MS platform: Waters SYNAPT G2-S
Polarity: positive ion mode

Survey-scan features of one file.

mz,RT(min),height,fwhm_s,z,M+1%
285.333,11.29,4.4e2,40,-,-
288.226,11.29,4.4e2,15,-,-
138.054,11.34,4.7e2,11,-,-
759.220,11.34,4.1e2,6,-,-
471.217,11.37,1.8e3,20,1,13
468.075,11.37,7.6e2,4,-,-
846.306,11.41,9.2e2,12,1,45
156.065,11.47,5.9e2,28,-,-
325.159,11.53,6.6e2,16,-,-
283.128,11.61,7.6e2,34,-,-
381.146,11.62,6.0e2,78,-,-
313.139,11.64,6.6e2,32,-,-
401.119,11.67,6.2e2,16,1,18
759.220,11.67,5.8e2,10,-,-
306.307,11.67,3.7e2,10,-,-
315.083,11.69,8.6e2,62,-,-
299.149,11.73,2.0e3,87,-,-
126.055,11.73,1.2e3,103,-,-
255.105,11.73,4.5e2,27,-,-
385.146,11.76,3.9e2,36,-,-
240.268,11.78,9.8e2,117,-,-
136.931,11.81,9.3e2,176,-,-
234.907,11.83,4.3e2,33,-,-
115.327,11.87,4.1e2,6,-,-
299.110,11.91,1.1e3,30,-,-
115.386,11.91,6.0e2,8,-,-
115.319,11.91,4.1e2,6,-,-
182.190,11.94,3.8e2,5,-,-
334.340,11.96,9.0e2,6,-,-
115.804,11.96,8.1e2,7,-,-
115.393,11.98,4.7e2,8,-,-
115.382,12.03,1.0e3,11,-,-
182.664,12.03,4.2e2,7,-,-
182.256,12.03,4.2e2,8,-,-
115.938,12.05,9.1e2,6,-,-
182.157,12.05,7.5e2,15,-,-
182.244,12.05,5.7e2,6,-,-
115.213,12.05,4.8e2,6,-,-
182.027,12.05,4.0e2,4,-,-
118.348,12.06,6.6e2,14,-,-
182.042,12.06,5.3e2,8,-,-
182.104,12.08,1.1e3,8,-,-
115.400,12.08,1.0e3,14,-,-
182.224,12.08,8.2e2,15,-,-
182.207,12.08,8.2e2,7,-,-
115.316,12.10,1.0e3,11,-,-
115.397,12.10,9.9e2,7,-,-
182.179,12.10,9.5e2,10,3,46
115.930,12.10,6.3e2,16,-,-
115.288,12.10,6.0e2,10,-,-
115.484,12.10,5.2e2,17,-,-
117.947,12.10,3.7e2,12,-,-
115.883,12.13,1.3e3,8,-,-
115.371,12.13,1.3e3,9,-,-
115.364,12.13,1.1e3,22,-,-
115.312,12.13,9.8e2,21,-,-
115.436,12.13,9.2e2,20,-,-
115.955,12.13,9.2e2,16,-,-
115.456,12.13,9.0e2,15,-,-
115.415,12.13,8.7e2,10,-,-
115.873,12.13,8.2e2,7,-,-
115.472,12.13,7.3e2,9,-,-
182.921,12.13,6.1e2,17,-,-
182.541,12.13,6.0e2,19,-,-
117.957,12.13,5.1e2,10,-,-
115.231,12.13,5.0e2,12,-,-
115.360,12.14,1.9e3,9,-,-
115.321,12.14,1.5e3,10,-,-
115.258,12.14,1.3e3,6,-,-
115.303,12.14,1.3e3,10,-,-
115.423,12.14,1.2e3,20,-,-
182.265,12.14,1.1e3,14,-,-
115.819,12.14,1.0e3,9,-,-
115.479,12.14,9.4e2,10,-,-
182.139,12.14,9.0e2,13,-,-
115.543,12.14,8.2e2,16,-,-
115.292,12.14,8.0e2,17,-,-
182.214,12.14,7.9e2,12,-,-
115.926,12.14,7.6e2,10,-,-
115.439,12.14,7.6e2,6,-,-
115.915,12.14,7.6e2,9,-,-
182.611,12.14,7.0e2,17,-,-
182.903,12.14,7.0e2,23,-,-
115.555,12.14,6.1e2,13,-,-
182.959,12.14,5.9e2,9,-,-
116.032,12.14,5.7e2,13,-,-
182.522,12.14,5.6e2,9,-,-
182.887,12.14,5.5e2,7,-,-
182.348,12.14,5.1e2,9,-,-
182.948,12.14,4.8e2,16,-,-
115.409,12.16,1.7e3,10,-,-
182.075,12.16,1.2e3,10,-,-
115.345,12.16,1.1e3,18,-,-
115.390,12.16,1.1e3,9,-,-
115.625,12.16,1.0e3,14,-,-
182.248,12.16,9.6e2,11,-,-
115.264,12.16,9.4e2,17,-,-
182.161,12.16,8.9e2,8,3,57
182.628,12.16,7.0e2,17,-,-
182.861,12.16,6.9e2,11,-,-
182.198,12.16,6.7e2,20,-,-
115.943,12.16,6.1e2,6,-,-
115.496,12.16,5.7e2,17,-,-
182.899,12.16,5.4e2,8,-,-
116.406,12.16,5.4e2,10,-,-
115.980,12.16,5.1e2,16,-,-
118.221,12.16,4.9e2,9,-,-
183.042,12.16,3.9e2,8,-,-
118.357,12.16,3.9e2,18,-,-
115.773,12.18,1.6e3,15,-,-
115.792,12.18,1.4e3,5,-,-
115.273,12.18,1.4e3,9,3,36
115.636,12.18,1.3e3,13,-,-
115.350,12.18,1.3e3,15,-,-
115.897,12.18,1.2e3,9,-,-
182.220,12.18,1.2e3,13,-,-
115.239,12.18,1.2e3,6,-,-
182.684,12.18,1.1e3,19,-,-
115.711,12.18,1.1e3,24,-,-
115.609,12.18,1.1e3,11,-,-
182.149,12.18,1.0e3,12,-,-
182.171,12.18,1.0e3,7,-,-
182.122,12.18,9.3e2,8,3,56
115.430,12.18,9.0e2,13,-,-
115.706,12.18,8.7e2,7,-,-
182.185,12.18,8.7e2,11,-,-
182.587,12.18,8.1e2,21,-,-
115.447,12.18,7.9e2,22,-,-
182.099,12.18,7.8e2,6,-,-
115.578,12.18,7.2e2,19,-,-
115.589,12.18,7.0e2,12,-,-
116.035,12.18,6.1e2,12,-,-
115.986,12.18,6.0e2,12,-,-
182.713,12.18,5.5e2,14,-,-
182.943,12.18,5.3e2,8,-,-
116.475,12.18,4.2e2,7,-,-
116.328,12.18,3.9e2,6,-,-
117.993,12.18,3.8e2,12,-,-
115.695,12.19,1.5e3,8,3,32
115.802,12.19,1.4e3,9,-,-
115.376,12.19,1.3e3,13,-,-
115.386,12.19,1.3e3,10,-,-
115.725,12.19,1.2e3,21,-,-
182.672,12.19,1.2e3,12,-,-
182.690,12.19,1.2e3,9,-,-
115.835,12.19,1.1e3,15,-,-
182.776,12.19,9.4e2,8,-,-
115.876,12.19,9.4e2,30,-,-
182.233,12.19,9.2e2,6,-,-
182.558,12.19,8.1e2,10,-,-
115.505,12.19,7.4e2,13,-,-
182.320,12.19,6.8e2,15,-,-
182.597,12.19,6.3e2,10,-,-
115.949,12.19,6.2e2,13,-,-
116.313,12.19,5.2e2,10,-,-
283.846,12.19,5.0e2,7,-,-
118.259,12.19,4.4e2,20,-,-
186.244,12.19,3.6e2,9,-,-
115.617,12.21,1.3e3,13,-,-
182.739,12.21,1.2e3,14,-,-
115.731,12.21,1.1e3,12,-,-
182.677,12.21,1.1e3,8,-,-
115.815,12.21,1.0e3,19,-,-
182.656,12.21,1.0e3,19,-,-
182.766,12.21,9.7e2,12,-,-
115.826,12.21,9.2e2,19,-,-
182.799,12.21,9.1e2,15,-,-
487.212,12.21,8.5e2,17,-,-
115.217,12.21,7.1e2,8,-,-
182.205,12.21,6.9e2,9,-,-
182.805,12.21,6.9e2,24,-,-
115.245,12.21,6.7e2,16,-,-
115.973,12.21,6.5e2,16,-,-
182.083,12.21,6.2e2,14,-,-
186.105,12.21,5.8e2,12,-,-
115.193,12.21,5.7e2,14,-,-
182.286,12.21,4.6e2,17,-,-
182.409,12.21,4.4e2,6,-,-
117.891,12.21,4.3e2,26,-,-
182.727,12.23,1.6e3,8,-,-
115.764,12.23,1.5e3,7,-,-
115.330,12.23,1.5e3,13,-,-
115.859,12.23,1.2e3,11,-,-
115.650,12.23,1.1e3,22,-,-
182.130,12.23,1.1e3,16,-,-
115.645,12.23,1.1e3,20,-,-
182.698,12.23,1.1e3,11,-,-
115.868,12.23,1.0e3,14,-,-
182.604,12.23,9.1e2,14,-,-
115.679,12.23,9.0e2,17,-,-
115.940,12.23,9.0e2,8,-,-
115.633,12.23,8.7e2,13,-,-
115.228,12.23,7.9e2,16,-,-
116.268,12.23,7.5e2,14,-,-
115.583,12.23,6.8e2,10,-,-
182.875,12.23,6.8e2,13,-,-
182.913,12.23,6.1e2,13,-,-
182.036,12.23,5.8e2,10,-,-
182.932,12.23,5.5e2,14,-,-
182.311,12.23,5.3e2,16,-,-
